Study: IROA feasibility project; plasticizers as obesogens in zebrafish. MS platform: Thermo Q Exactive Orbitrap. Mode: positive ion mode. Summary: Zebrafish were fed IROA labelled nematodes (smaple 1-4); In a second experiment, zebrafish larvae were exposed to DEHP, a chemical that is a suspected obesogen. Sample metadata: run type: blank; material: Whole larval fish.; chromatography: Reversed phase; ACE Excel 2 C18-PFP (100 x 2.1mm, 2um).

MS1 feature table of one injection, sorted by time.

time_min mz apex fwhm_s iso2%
0.68 796.464 1.8e5 1 -
0.68 388.757 1.6e5 1 -
0.68 858.458 1.5e5 1 -
0.68 966.347 1.4e5 1 -
0.68 612.599 1.3e5 1 -
0.68 968.341 1.2e5 1 -
0.68 908.384 1.2e5 1 -
0.68 910.382 1.1e5 1 -
0.68 738.500 1.0e5 1 -
0.68 862.455 9.8e4 1 -
0.68 970.338 9.4e4 1 -
0.68 670.562 8.7e4 1 -
0.68 564.627 7.3e4 1 -
0.68 707.549 7.1e4 1 -
0.68 622.585 5.7e4 1 -
0.69 736.508 2.6e5 1 -
0.69 121.974 1.8e5 2 -
0.69 642.557 1.3e5 1 -
0.69 912.376 8.4e4 1 -
0.69 848.429 6.4e4 1 -
0.69 96.922 5.0e4 2 -
0.69 900.357 3.4e5 1 -
0.69 638.543 3.2e5 1 -
0.69 320.770 2.6e5 1 -
0.69 902.355 2.5e5 1 -
0.69 810.424 2.3e5 1 -
0.69 262.810 1.7e5 2 -
0.69 496.642 1.7e5 1 -
0.69 776.453 1.4e5 1 -
0.69 720.489 3.2e5 1 -
0.69 634.549 3.0e5 1 -
0.69 898.362 3.0e5 1 -
0.69 960.311 2.9e5 1 -
0.69 612.557 2.8e5 1 -
0.69 670.519 2.7e5 1 -
0.69 811.421 2.5e5 1 -
0.69 728.475 2.5e5 1 -
0.69 896.362 2.4e5 1 -
0.69 812.419 2.4e5 1 -
0.69 554.601 2.3e5 1 -
0.69 954.317 2.0e5 1 -
0.69 660.530 1.8e5 1 -
0.69 633.553 1.7e5 1 -
0.69 639.538 1.7e5 1 -
0.69 840.401 8.7e4 1 -
0.69 718.492 8.7e4 1 -
0.69 894.364 8.3e4 1 -
0.69 838.407 7.1e4 1 -
0.69 842.390 6.0e4 1 -
0.69 952.315 5.5e4 1 -
0.70 113.107 9.2e4 1 -
0.70 672.508 5.1e4 1 -
0.70 128.032 4.4e4 1 -
0.70 156.076 2.2e5 1 -
0.70 122.081 4.3e4 2 -
0.71 204.135 5.8e4 2 -
0.71 156.026 8.1e4 2 -
0.71 88.039 5.3e4 41 -
0.71 178.008 3.8e4 2 -
0.72 134.045 1.8e5 2 3
0.72 84.081 7.0e4 11 -
0.73 120.065 8.4e4 3 -
0.73 74.060 1.4e5 10 -
0.74 119.081 1.8e5 5 -
0.74 203.052 1.5e5 3 -
0.74 94.005 4.1e4 22 -
0.75 134.966 4.8e4 5 -
0.75 144.915 4.1e4 3 -
0.75 120.077 2.9e5 5 -
0.75 121.072 2.5e5 3 -
0.75 142.918 1.1e5 4 -
0.75 128.932 5.0e4 3 -
0.75 250.804 4.3e4 3 -
0.75 191.926 4.3e4 3 -
0.76 148.061 1.5e5 2 -
0.76 132.889 1.3e5 3 -
0.76 173.916 1.1e5 3 -
0.76 192.845 1.0e5 3 -
0.76 190.848 9.7e4 3 -
0.76 134.886 8.3e4 3 -
0.76 175.913 7.4e4 3 -
0.76 160.928 7.2e4 3 -
0.76 183.945 5.2e4 3 -
0.76 150.900 4.2e4 3 -
0.76 130.050 3.8e4 8 -
0.76 142.948 6.0e4 5 -
0.76 148.039 4.7e4 314 -
0.76 168.961 3.6e4 4 -
0.76 133.968 3.5e4 5 -
0.77 133.927 5.3e4 6 -
0.77 166.053 4.6e4 2 -
0.77 176.103 1.6e5 2 -
0.77 149.940 1.5e5 7 -
0.77 365.106 4.4e4 3 -
0.77 93.055 4.2e4 2 -
0.77 132.984 3.9e4 5 -
0.77 151.937 3.8e4 7 -
0.77 159.076 3.6e4 2 -
0.78 115.037 2.3e5 2 -
0.78 115.957 6.4e4 5 -
0.78 177.007 5.9e4 2 -
0.78 131.930 1.8e5 7 -
0.78 148.096 5.7e4 3 -
0.78 120.966 5.2e4 9 -
0.78 104.528 3.8e4 2 -
0.78 102.091 3.6e4 7 -
0.78 119.089 1.5e5 9 -
0.78 199.987 4.8e4 55 -
0.78 127.967 4.0e4 92 -
0.78 115.050 3.5e4 162 -
0.79 104.070 8.0e4 6 -
0.79 90.091 4.3e4 2 -
0.79 189.959 3.9e4 7 -
0.80 113.032 1.8e5 2 -
0.80 134.117 9.3e4 2 -
0.80 183.972 5.8e4 3 -
0.80 128.950 5.5e4 4 -
0.80 124.037 4.2e4 8 -
0.80 82.026 3.2e5 15 -
0.80 155.977 5.0e4 3 -
0.80 206.988 4.9e4 3 -
0.81 103.526 3.6e4 3 -
0.81 88.076 1.4e5 15 -
0.81 223.987 5.5e4 332 -
0.82 115.086 1.7e5 2 -
0.82 108.536 5.8e4 8 -
0.82 111.055 4.1e4 3 -
0.82 129.066 3.6e4 7 -
0.83 104.107 2.7e5 3 -
0.83 146.117 5.1e4 2 -
0.84 129.027 4.4e4 2 -
0.85 129.102 1.7e5 3 -
0.85 82.537 1.2e5 5 -
0.85 148.096 5.0e4 2 -
0.85 200.044 1.2e5 2 -
0.85 85.028 6.2e4 3 -
0.86 365.106 2.4e5 3 -
0.86 127.039 9.4e4 3 -
0.86 360.150 8.1e4 2 -
0.86 211.551 6.6e4 3 -
0.86 145.049 4.2e4 3 -
0.87 112.062 1.3e5 3 -
0.87 166.107 6.6e4 2 -
0.88 90.976 1.6e5 7 -
0.88 79.520 8.0e4 16 -
0.89 157.077 2.4e5 3 -
0.89 136.092 2.1e5 2 -
0.89 132.077 1.5e5 2 -
0.89 82.537 1.4e5 3 -
0.89 160.133 1.2e5 2 -
0.89 142.123 4.6e4 2 -
0.89 106.086 1.5e5 2 -
0.89 173.051 7.9e4 3 -
0.89 126.972 3.7e4 110 -
0.90 152.947 4.0e4 61 -
0.90 139.067 6.5e4 4 -
0.90 80.948 6.2e4 10 -
0.91 76.076 3.7e4 2 -
0.91 82.537 1.5e5 1 -
0.92 117.085 3.2e5 2 -
0.92 90.092 1.9e5 2 -
0.92 162.008 1.3e5 64 -
0.92 136.048 9.1e4 2 -
0.92 187.058 4.0e4 3 -
0.93 113.060 3.8e4 5 -
0.93 165.982 3.7e4 312 -
0.93 133.072 6.3e4 2 -
0.94 171.027 3.8e4 3 -
0.94 185.023 3.8e4 49 -
0.94 127.072 1.7e5 2 -
0.94 162.112 4.0e4 2 -
0.95 82.537 1.4e5 3 -
0.96 90.976 1.4e5 9 -
0.96 140.043 4.5e4 2 -
0.98 203.052 1.8e5 2 -
0.99 88.076 1.2e5 8 -
1.01 144.102 8.0e4 3 -
1.01 159.037 4.9e4 2 -
1.01 104.045 4.5e4 357 -
1.02 126.027 9.1e4 4 -
1.02 102.518 4.9e4 17 -
1.03 183.988 9.0e4 326 -
1.03 81.014 5.2e4 47 -
1.04 82.537 1.5e5 6 -
1.05 79.520 8.1e4 4 -
1.06 101.034 4.3e4 108 -
1.06 185.065 9.3e4 2 -
1.07 80.948 4.5e4 9 -
1.07 171.185 3.6e4 5 -
1.07 193.989 6.8e4 158 -
1.08 173.164 1.7e5 3 -
1.08 85.076 1.4e5 2 -
1.08 80.050 9.8e4 4 -
1.09 82.537 1.3e5 2 -
1.10 72.081 4.3e4 2 -
1.11 123.103 3.5e4 2 -
1.11 90.976 1.5e5 2 -
1.13 74.096 3.0e5 3 -
1.15 101.003 1.9e5 2 -
1.15 176.128 7.8e4 2 -
